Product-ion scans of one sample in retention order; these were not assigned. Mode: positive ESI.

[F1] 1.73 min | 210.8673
(106.9545,8),(122.0212,27),(123.0808,68),(134.9281,52),(148.9572,15),(151.1154,40),(162.8996,65),(163.0625,9),(166.0847,44),(176.1684,3),(180.9286,18),(190.9758,100),(192.0533,41),(193.0220,19)

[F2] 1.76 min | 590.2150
(221.0711,23),(334.1302,36),(353.0547,34),(420.6799,24),(460.9195,100),(461.9131,20),(462.4024,18),(462.9788,35),(470.0855,21),(482.7406,19),(530.1099,29),(531.7996,41),(532.0675,18),(543.7641,26),(544.1292,23),(545.9120,34),(563.8949,22),(565.7271,26),(567.1780,27),(571.2338,29),(572.0156,36),(573.0606,25)

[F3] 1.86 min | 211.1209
(109.1463,19),(135.0241,84),(138.1721,76),(144.9891,12),(149.0914,71),(153.1671,36),(155.0181,61),(163.0210,14),(167.0401,100),(170.0828,15),(175.0212,12),(177.0531,50),(181.1145,22),(182.1469,31),(183.2334,42),(187.8835,16),(191.0486,87),(192.0351,72),(193.0064,9),(193.2135,15),(194.2089,34),(195.1452,18)

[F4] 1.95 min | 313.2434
(109.9592,27),(137.1223,44),(159.1364,37),(187.1317,35),(187.9600,28),(205.0013,28),(226.0140,35),(228.1790,46),(228.9690,38),(237.1444,66),(239.1308,43),(248.9935,32),(253.9280,41),(265.2200,26),(267.1087,100),(275.8724,58),(277.2410,47),(291.9413,42),(295.1382,91),(296.0796,63),(296.2831,27),(297.0412,39)

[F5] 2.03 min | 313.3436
(121.0218,39),(123.1661,47),(172.2181,40),(189.1473,31),(209.9663,32),(211.0741,33),(227.1715,77),(237.0987,37),(238.9294,33),(239.2344,31),(253.0929,36),(257.1624,36),(267.1600,100),(281.0531,37),(285.9293,37),(290.9641,38),(294.8910,62),(295.1683,91),(296.0833,39),(296.3101,32),(297.2083,52),(310.3529,37)

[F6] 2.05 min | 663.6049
(334.1183,13),(454.2127,6),(495.2310,20),(496.1977,11),(496.4896,7),(534.3030,6),(551.2176,72),(552.2562,40),(552.6278,7),(597.9934,7),(607.2964,100),(608.3284,48),(609.3431,6),(617.1422,12),(617.9655,10),(618.7128,6),(619.0034,9),(635.9101,11),(639.6522,10),(644.5533,10),(647.8969,6),(660.4907,11)

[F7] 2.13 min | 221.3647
(110.9940,11),(122.0532,42),(125.0845,24),(134.8849,3),(137.0210,31),(147.0648,100),(161.0194,13),(163.1158,47),(177.0528,42),(178.0536,40),(179.0529,35),(191.0152,48),(192.9727,54),(202.9159,80),(203.8031,30),(205.8966,26),(206.7831,60)

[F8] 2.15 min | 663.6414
(334.2024,13),(454.5241,9),(495.2010,13),(551.2043,39),(552.2324,25),(552.3895,7),(562.6792,7),(572.1885,6),(588.1527,7),(600.7095,7),(607.2820,100),(608.2527,55),(608.4415,7),(609.0295,7),(615.5872,10),(616.0845,6),(616.6478,7),(617.9243,11),(619.0709,9),(628.1440,8),(639.5881,8),(647.3089,7)

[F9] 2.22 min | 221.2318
(110.9993,67),(135.1469,41),(137.1780,26),(165.0218,40),(174.1154,23),(178.0611,100),(179.0847,19),(190.9991,51),(193.0534,46),(194.0216,24),(197.9904,26),(202.0413,5),(203.0893,78),(203.9586,23)

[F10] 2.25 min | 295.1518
(110.0525,18),(128.0532,15),(169.1643,23),(179.1200,39),(187.0839,15),(199.1467,16),(210.0527,22),(211.1331,33),(237.1221,17),(239.1375,61),(247.1469,45),(251.0845,54),(265.9598,42),(268.0529,16),(274.8876,77),(275.8824,45),(277.1036,100),(277.8022,20),(278.1633,88),(279.2701,19),(281.1157,17),(284.9906,23)

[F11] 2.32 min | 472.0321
(207.0531,46),(261.0532,56),(261.9777,63),(284.0446,40),(298.2093,35),(310.0733,91),(338.1796,48),(339.9958,58),(352.9286,37),(385.1707,38),(410.0144,38),(410.9919,37),(411.9409,54),(425.1029,58),(426.1432,39),(430.1179,94),(442.9515,50),(443.2549,60),(444.0817,86),(445.2098,100),(454.0897,58),(456.1112,39)

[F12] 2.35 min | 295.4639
(117.1157,26),(150.1470,21),(153.0812,17),(180.0530,21),(186.2091,19),(214.0531,20),(222.9902,24),(231.1688,23),(237.9594,24),(239.1938,50),(241.2019,25),(253.1804,28),(254.0531,37),(254.9962,19),(261.1156,17),(266.0531,17),(271.8656,19),(273.7426,18),(274.1804,19),(277.2273,100),(280.8439,42),(292.1782,33)

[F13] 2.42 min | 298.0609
(180.0165,59),(182.0753,3),(186.0008,10),(243.1468,4),(278.1618,5),(279.2028,9),(280.0832,100),(280.6992,5),(280.8942,7),(281.0942,12)

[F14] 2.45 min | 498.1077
(234.0190,16),(334.1588,25),(335.0597,62),(336.0794,100),(337.0917,52),(338.0075,24),(365.8650,16),(377.7726,16),(436.0110,34),(437.9629,23),(439.0134,17),(450.9479,39),(451.8835,23),(453.1238,21),(453.4960,16),(469.1740,30),(470.1021,28),(471.2106,35),(471.9201,17),(472.2311,40),(479.9500,21),(481.4264,21)

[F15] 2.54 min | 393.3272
(180.0865,11),(251.2041,24),(259.9282,14),(261.8709,12),(262.1506,16),(267.1901,44),(268.1753,100),(269.0592,36),(270.1390,11),(280.1159,18),(330.0566,14),(339.0219,12),(350.9526,23),(352.1955,21),(353.3987,15),(364.8667,20),(367.0905,21),(369.8777,17),(373.3738,13),(374.6545,17),(376.2374,23),(380.2469,14)

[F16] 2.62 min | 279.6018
(139.0873,4),(147.0597,6),(149.0458,4),(153.1020,12),(161.1117,5),(161.9281,4),(166.0804,3),(175.9374,3),(180.0211,100),(182.0224,19),(183.2065,6),(217.0932,6),(219.0436,5),(234.7354,5),(234.9589,4),(236.9145,7),(238.9543,4),(245.2990,5),(248.1594,6),(253.2029,4),(262.0291,4),(263.2045,9)

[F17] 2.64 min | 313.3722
(109.0204,29),(124.1470,17),(139.9280,17),(171.1154,18),(176.1039,15),(190.1158,22),(207.0901,18),(211.0638,50),(219.2408,29),(226.9911,25),(227.9326,31),(239.1557,27),(253.8211,21),(254.0282,17),(257.2872,43),(267.1243,100),(276.7405,27),(289.8140,40),(294.1130,24),(296.2232,43),(296.9799,20),(301.8362,15)

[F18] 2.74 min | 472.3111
(234.0266,27),(283.9281,21),(310.0735,100),(337.1623,22),(358.0392,18),(387.0815,20),(394.9997,16),(396.7077,17),(410.9608,31),(411.1363,25),(426.8459,35),(430.3474,22),(443.2272,22),(444.1769,80),(445.2761,47),(446.1962,36),(447.7066,20),(449.3542,17),(452.2852,17),(452.8852,22),(456.0359,19),(468.3680,17)

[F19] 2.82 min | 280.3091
(148.1091,8),(149.0757,6),(153.0614,14),(154.0889,10),(165.0584,4),(167.0535,5),(179.1002,5),(180.0560,100),(181.0300,11),(182.0821,17),(183.1929,8),(206.1026,4),(218.9726,22),(219.8393,5),(220.0530,6),(220.2498,4),(236.9504,8),(238.8082,4),(252.0712,6),(263.0467,8),(263.2595,7),(264.1245,8)

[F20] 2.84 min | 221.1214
(111.0826,10),(120.9901,28),(155.0104,4),(161.1579,75),(162.9907,20),(163.2120,51),(175.1592,100),(178.0173,7),(191.0216,29),(192.0839,16),(193.1782,27),(197.0535,26),(201.0217,16),(203.9229,5),(204.1182,8)

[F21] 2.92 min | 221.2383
(111.1152,57),(117.0735,3),(119.1164,13),(122.1417,10),(149.0819,14),(149.9908,78),(151.0801,7),(153.0215,42),(161.1115,10),(175.0531,58),(177.0217,40),(178.2097,69),(179.1136,20),(187.9579,19),(189.1181,24),(193.9285,20),(199.9909,33),(202.0513,17),(202.9831,100),(203.8969,69),(205.9273,27)

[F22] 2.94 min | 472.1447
(233.9627,72),(310.1322,100),(311.0633,17),(338.1459,31),(339.2749,20),(381.9453,44),(411.0870,36),(425.1257,17),(425.8199,16),(426.0266,20),(426.2118,17),(428.0259,20),(430.0652,17),(431.0661,17),(443.0541,35),(444.2335,79),(445.2687,59),(446.2026,36),(449.8851,18),(452.9706,17),(453.8552,18),(455.2738,20)

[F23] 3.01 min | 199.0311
(125.0646,100),(126.0491,3),(155.0469,14),(181.0482,39),(182.0140,3)

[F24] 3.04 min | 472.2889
(220.9965,34),(233.9614,59),(261.9118,36),(275.0779,63),(310.1158,86),(311.1083,39),(382.1382,35),(399.0600,23),(411.0562,46),(414.3171,23),(425.9429,46),(426.9701,29),(427.9250,23),(439.9682,31),(443.1311,77),(444.2062,78),(445.1472,100),(450.9644,34),(453.0336,44),(454.0830,47),(454.9536,35),(457.1831,39)

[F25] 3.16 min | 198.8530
(125.0565,15),(155.0718,100),(156.0572,8),(181.0387,10)

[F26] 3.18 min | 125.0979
(108.0215,100)

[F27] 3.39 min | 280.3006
(120.0215,4),(148.0645,5),(151.1089,4),(153.0816,10),(165.0576,4),(178.0393,4),(180.0271,100),(181.0587,7),(182.0123,7),(206.1618,4),(219.0080,5),(221.0360,4),(224.9249,4),(227.0232,5),(232.0781,4),(234.9839,7),(236.9666,7),(252.1179,17),(252.8323,6),(263.0804,7)

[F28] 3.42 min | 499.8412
(233.9442,49),(336.1270,100),(337.0688,76),(338.1396,92),(339.0552,16),(421.0085,18),(427.0915,18),(452.0991,87),(453.1482,56),(454.2018,19),(456.1519,20),(470.2321,35),(471.2354,54),(471.9059,25),(472.2386,48),(473.1506,44),(473.3263,22),(474.5301,27),(478.0200,22),(479.9313,16),(480.9860,19),(490.0016,21)

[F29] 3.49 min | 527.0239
(498.0338,100),(499.0356,68),(500.0479,12),(501.0206,22)

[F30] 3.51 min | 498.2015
(322.9742,35),(334.1454,31),(335.1724,77),(336.1494,100),(337.2371,40),(338.1471,76),(346.8918,27),(371.9984,26),(434.1103,23),(438.9850,20),(441.1804,23),(450.7130,21),(454.1612,28),(462.0242,63),(463.0469,65),(469.1360,56),(470.1586,46),(471.0463,26),(471.2941,38),(472.2477,26),(480.0542,50),(480.9665,31)

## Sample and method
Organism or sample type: Fungi
Instrument: amaZon X
Preparation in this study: Crude extracts of fungal strains in pure culture analysed by UPLC-ESI-MS/MS on an amaZon X ion trap.
Sample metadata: setting: root endosphere isolate; material: crude extract of pure fungal culture; method: UPLC-ESI-MS/MS, amaZon X
Dataset: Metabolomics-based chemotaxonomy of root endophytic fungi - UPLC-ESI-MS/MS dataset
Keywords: Endophytes, Fungi
